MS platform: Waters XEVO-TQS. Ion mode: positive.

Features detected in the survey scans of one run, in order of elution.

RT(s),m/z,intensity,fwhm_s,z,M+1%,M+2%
92,81.057,4.0e6,20,-,-,-
92,143.171,3.5e6,23,-,-,-
92,156.708,2.7e6,37,-,-,-
93,61.196,2.9e6,12,-,-,-
93,81.373,2.7e6,19,-,-,-
93,97.060,2.6e6,13,-,-,-
93,199.719,2.3e6,7,-,-,-
94,139.376,3.8e6,32,-,-,-
94,90.861,3.4e6,23,-,-,-
95,158.289,3.2e6,138,-,-,-
95,143.614,3.1e6,59,-,-,-
95,157.087,2.9e6,19,-,-,-
95,84.663,2.9e6,20,-,-,-
95,184.792,2.6e6,62,-,-,-
95,252.219,2.5e6,21,-,-,-
95,91.051,2.3e6,12,-,-,-
95,69.798,2.3e6,9,-,-,-
96,114.644,5.1e6,12,-,-,-
96,81.437,4.0e6,10,-,-,-
96,184.729,3.0e6,14,-,-,-
96,126.346,2.8e6,26,-,-,-
96,180.744,2.4e6,12,-,-,-
97,89.849,5.2e6,13,-,-,-
97,278.722,2.9e6,55,-,-,-
97,184.665,2.4e6,10,-,-,-
98,140.325,3.8e6,42,-,-,-
98,183.337,3.3e6,10,-,-,-
98,279.102,2.5e6,24,-,-,-
98,99.211,2.4e6,13,-,-,-
98,138.681,2.4e6,19,-,-,-
98,149.054,2.3e6,7,-,-,-
99,182.515,6.8e6,62,-,-,-
99,143.867,4.0e6,16,-,-,-
99,160.060,3.7e6,38,-,-,-
99,234.825,3.0e6,11,-,-,-
99,159.870,2.9e6,54,-,-,-
99,96.870,2.7e6,23,-,-,-
100,279.039,3.7e6,27,-,-,-
100,184.982,3.1e6,57,-,-,-
100,155.885,2.7e6,11,-,-,-
100,155.696,2.3e6,12,-,-,-
100,208.322,2.2e6,16,-,-,-
101,279.228,2.4e6,12,-,-,-
103,180.617,3.7e6,11,-,-,-
103,142.476,2.9e6,22,-,-,-
103,143.551,2.8e6,9,-,-,-
103,156.012,2.7e6,7,-,-,-
103,251.713,2.7e6,29,-,-,-
103,138.744,2.6e6,8,-,-,-
104,251.587,2.9e6,14,-,-,-
105,142.665,4.9e6,36,-,-,-
105,70.241,3.8e6,19,-,-,-
106,114.771,5.5e6,24,-,-,-
106,173.280,4.3e6,57,-,-,-
106,156.834,3.5e6,35,-,-,-
106,122.045,2.9e6,4,-,-,-
106,138.997,2.6e6,16,-,-,-
106,155.759,2.6e6,24,-,-,-
106,145.259,2.5e6,9,-,-,-
106,97.440,2.4e6,12,-,-,-
106,167.018,2.3e6,29,-,-,-
107,167.081,2.7e6,21,-,-,-
107,140.388,2.4e6,7,-,-,-
108,186.373,4.2e6,4,-,-,-
108,278.659,2.8e6,27,-,-,-
108,180.870,2.6e6,45,-,-,-
108,155.316,2.6e6,14,-,-,-
108,177.897,2.3e6,11,-,-,-
108,159.680,2.3e6,16,-,-,-
109,142.349,2.6e6,20,-,-,-
109,180.807,2.4e6,21,-,-,-
109,188.967,2.2e6,15,-,-,-
110,131.280,3.4e6,21,-,-,-
110,144.057,2.9e6,13,-,-,-
110,143.235,2.7e6,27,-,-,-
110,138.617,2.6e6,7,-,-,-
110,159.933,2.5e6,26,-,-,-
111,69.925,4.2e6,17,-,-,-
111,70.178,3.8e6,22,-,-,-
111,184.729,2.9e6,7,-,-,-
111,129.825,2.5e6,21,-,-,-
111,160.123,2.3e6,12,-,-,-
112,186.563,5.0e6,14,-,-,-
112,183.211,4.4e6,10,-,-,-
112,61.006,3.2e6,30,-,-,-
112,144.500,2.9e6,27,-,-,-
112,156.581,2.4e6,14,-,-,-
114,81.437,6.4e6,5,-,-,-
114,91.241,3.0e6,13,-,-,-
114,173.343,2.7e6,32,-,-,-
114,234.888,2.4e6,22,-,-,-
114,114.455,2.3e6,10,-,-,-
115,278.912,3.1e6,25,-,-,-
115,184.602,3.0e6,23,-,-,-
115,184.665,2.6e6,25,-,-,-
116,236.280,3.2e6,54,-,-,-
116,91.114,3.1e6,24,-,-,-
116,251.840,2.8e6,13,-,-,-
116,156.897,2.5e6,21,-,-,-
116,138.744,2.3e6,7,-,-,-
